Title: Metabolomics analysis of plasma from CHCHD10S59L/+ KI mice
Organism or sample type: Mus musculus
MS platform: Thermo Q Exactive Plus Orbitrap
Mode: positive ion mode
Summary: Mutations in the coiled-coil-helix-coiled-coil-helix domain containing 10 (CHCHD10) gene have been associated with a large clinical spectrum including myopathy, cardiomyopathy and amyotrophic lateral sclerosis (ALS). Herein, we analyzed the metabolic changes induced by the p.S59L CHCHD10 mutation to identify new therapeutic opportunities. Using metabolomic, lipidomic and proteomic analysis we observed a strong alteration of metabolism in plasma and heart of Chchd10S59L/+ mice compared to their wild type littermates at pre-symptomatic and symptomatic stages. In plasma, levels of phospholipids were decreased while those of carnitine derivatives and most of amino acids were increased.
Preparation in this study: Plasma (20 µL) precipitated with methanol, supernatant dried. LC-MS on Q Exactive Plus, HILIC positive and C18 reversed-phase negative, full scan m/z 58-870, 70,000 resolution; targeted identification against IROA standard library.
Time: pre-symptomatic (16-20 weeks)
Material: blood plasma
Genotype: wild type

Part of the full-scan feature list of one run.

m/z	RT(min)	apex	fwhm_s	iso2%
116.063	1.14	3.3e5	5	-
237.113	1.14	3.0e5	2	-
371.186	1.14	3.0e5	3	-
810.588	1.14	2.9e5	3	-
698.525	1.14	2.9e5	2	-
159.081	1.14	2.9e5	3	-
295.191	1.14	2.9e5	3	-
431.180	1.15	1.7e6	3	-
263.201	1.15	4.5e5	6	-
487.373	1.15	4.3e5	3	-
397.384	1.15	3.4e5	5	-
513.286	1.15	9.1e5	3	-
379.249	1.15	6.9e5	5	-
461.400	1.15	6.2e5	3	-
460.296	1.15	5.0e5	3	-
721.575	1.15	4.3e5	4	-
221.111	1.15	3.2e5	2	-
430.289	1.16	1.1e6	3	-
403.234	1.16	9.2e5	3	-
395.244	1.16	7.4e5	5	-
339.291	1.16	3.9e5	5	-
363.312	1.16	3.8e5	2	-
259.170	1.16	3.5e5	5	-
313.275	1.16	3.2e5	4	-
416.270	1.16	3.0e5	5	-
556.438	1.16	2.8e5	2	-
155.071	1.16	2.8e5	4	-
385.223	1.16	2.7e5	2	-
148.084	1.16	1.2e6	4	-
365.197	1.16	1.1e6	5	-
484.307	1.16	8.7e5	3	-
481.260	1.16	7.6e5	4	-
383.234	1.16	7.0e5	2	-
436.400	1.16	5.1e5	3	-
409.380	1.16	4.4e5	2	-
329.160	1.16	4.4e5	2	-
465.265	1.16	4.4e5	3	-
545.368	1.16	4.4e5	3	-
381.192	1.16	4.2e5	6	-
488.328	1.16	3.4e5	3	-
219.102	1.16	3.1e5	3	-
696.507	1.16	3.0e5	3	-
176.107	1.17	8.9e5	3	-
187.097	1.17	7.9e5	3	-
446.373	1.17	7.4e5	5	-
463.379	1.17	6.3e5	4	-
317.176	1.17	6.0e5	3	-
201.128	1.17	3.6e5	5	-
575.470	1.17	3.0e5	2	-
281.248	1.17	3.0e5	2	-
391.213	1.17	2.7e5	2	-
385.348	1.17	1.9e6	7	-
326.233	1.17	1.4e6	3	-
251.047	1.17	9.7e5	3	-
500.302	1.17	6.7e5	3	-
301.181	1.17	4.8e5	3	-
312.218	1.17	4.7e5	2	-
99.045	1.17	4.1e5	2	-
103.055	1.18	1.3e6	3	-
165.091	1.18	1.1e6	5	-
104.063	1.18	9.9e5	3	-
129.070	1.18	8.8e5	8	-
207.123	1.18	7.4e5	3	-
106.074	1.18	5.3e5	5	-
157.102	1.18	5.2e5	7	-
234.149	1.18	4.8e5	2	-
193.086	1.18	4.8e5	4	-
233.118	1.18	4.7e5	5	-
257.191	1.18	4.6e5	4	-
227.128	1.18	4.5e5	4	-
145.065	1.18	4.4e5	4	-
281.191	1.18	4.0e5	2	-
485.017	1.18	3.3e5	2	-
305.176	1.18	3.3e5	4	-
255.175	1.18	3.0e5	2	-
217.123	1.18	1.4e6	3	-
235.133	1.18	1.3e6	3	-
694.580	1.18	6.8e5	3	-
151.076	1.18	6.7e5	3	-
139.076	1.18	5.8e5	3	-
369.126	1.18	5.7e5	2	-
121.065	1.18	5.3e5	6	-
574.449	1.18	5.1e5	3	-
229.123	1.18	5.1e5	3	-
111.045	1.18	4.9e5	2	-
167.071	1.18	3.9e5	6	-
286.166	1.18	3.7e5	2	-
303.196	1.18	3.2e5	6	-
478.463	1.19	1.9e6	2	-
297.243	1.19	1.8e6	3	-
169.086	1.19	1.6e6	3	-
328.249	1.19	1.4e6	3	-
638.517	1.19	1.3e6	2	-
333.171	1.19	1.2e6	3	-
396.421	1.19	9.9e5	2	-
624.501	1.19	9.6e5	2	-
280.236	1.19	8.3e5	3	-
424.365	1.19	7.9e5	3	-
187.112	1.19	6.9e5	5	-
464.448	1.19	6.5e5	2	-
273.186	1.19	5.6e5	3	-
223.170	1.19	5.3e5	3	-
217.159	1.19	4.7e5	6	-
485.574	1.19	4.6e5	3	-
157.123	1.19	4.2e5	2	-
249.113	1.19	4.0e5	5	-
179.107	1.19	3.9e5	6	-
256.155	1.19	1.8e6	6	-
238.144	1.19	1.6e6	2	-
516.334	1.19	1.6e6	3	-
325.238	1.19	1.3e6	2	-
399.327	1.19	1.2e6	6	-
420.385	1.19	1.2e6	4	-
675.679	1.19	1.2e6	2	-
206.154	1.19	9.0e5	3	-
450.432	1.19	8.6e5	3	-
449.151	1.19	8.3e5	1	-
247.134	1.19	8.3e5	4	-
309.291	1.19	8.1e5	3	-
394.405	1.19	7.6e5	3	-
307.227	1.19	7.6e5	2	-
392.390	1.19	7.2e5	2	-
203.107	1.19	7.2e5	4	-
303.233	1.19	7.2e5	3	-
85.029	1.19	5.9e5	2	-
199.112	1.19	5.7e5	4	-
440.411	1.19	5.7e5	2	-
303.290	1.19	5.6e5	2	-
396.385	1.19	5.3e5	2	-
292.228	1.19	5.2e5	2	-
221.154	1.19	4.9e5	6	-
509.505	1.19	4.5e5	2	-
69.034	1.19	4.5e5	4	-
395.223	1.19	4.3e5	3	-
233.154	1.19	4.2e5	5	-
276.205	1.19	3.8e5	3	-
354.374	1.19	2.1e6	3	-
507.273	1.19	2.1e6	3	-
361.332	1.19	1.4e6	2	-
454.390	1.19	1.2e6	3	-
213.149	1.19	8.8e5	4	-
352.359	1.19	8.6e5	2	-
235.170	1.19	7.4e5	8	-
129.091	1.19	7.2e5	4	-
543.345	1.19	6.9e5	3	-
99.081	1.19	5.6e5	3	-
277.181	1.19	4.7e5	6	-
654.511	1.19	4.2e5	1	-
251.201	1.19	4.2e5	4	-
546.343	1.19	4.2e5	2	-
210.157	1.20	1.5e6	3	-
523.247	1.20	1.4e6	2	-
224.165	1.20	1.3e6	3	-
97.065	1.20	9.8e5	2	-
83.086	1.20	9.3e5	2	-
221.118	1.20	9.1e5	3	-
652.495	1.20	8.4e5	2	-
71.086	1.20	8.1e5	2	-
415.358	1.20	8.0e5	2	-
180.175	1.20	7.3e5	2	-
102.092	1.20	4.7e5	2	-
298.311	1.20	2.1e6	3	-
207.138	1.20	1.4e6	2	-
399.148	1.20	1.4e6	3	-
242.176	1.20	1.4e6	3	-
227.212	1.20	6.6e5	1	-
399.194	1.20	5.2e5	1	-
249.185	1.20	4.3e5	2	-
236.201	1.20	3.8e5	2	-
548.541	1.21	1.2e6	3	-
227.165	1.21	1.1e6	3	-
422.364	1.21	1.1e6	3	-
245.175	1.21	1.0e6	3	-
326.342	1.21	1.0e6	3	-
267.207	1.21	8.8e5	2	-
139.988	1.21	8.1e5	3	-
386.351	1.21	7.3e5	6	-
237.185	1.21	5.8e5	2	-
436.380	1.21	5.6e5	2	-
131.086	1.21	2.1e6	5	-
330.265	1.21	1.7e6	3	-
377.200	1.21	1.7e6	2	-
249.170	1.21	1.5e6	4	-
59.037	1.21	1.4e6	5	-
407.303	1.21	8.4e5	2	-
80.050	1.21	6.0e5	3	-
237.149	1.21	5.9e5	2	-
214.181	1.22	2.1e6	3	-
520.511	1.22	2.1e6	3	-
238.100	1.22	2.0e6	2	-
368.317	1.22	1.9e6	4	-
100.076	1.22	1.6e6	4	-
593.599	1.22	1.3e6	3	-
369.183	1.22	1.3e6	3	-
516.297	1.22	1.2e6	3	-
347.316	1.22	1.1e6	2	-
452.375	1.22	1.0e6	3	-
307.191	1.22	9.3e5	11	-
282.653	1.22	9.3e5	1	-
394.369	1.22	9.1e5	4	-
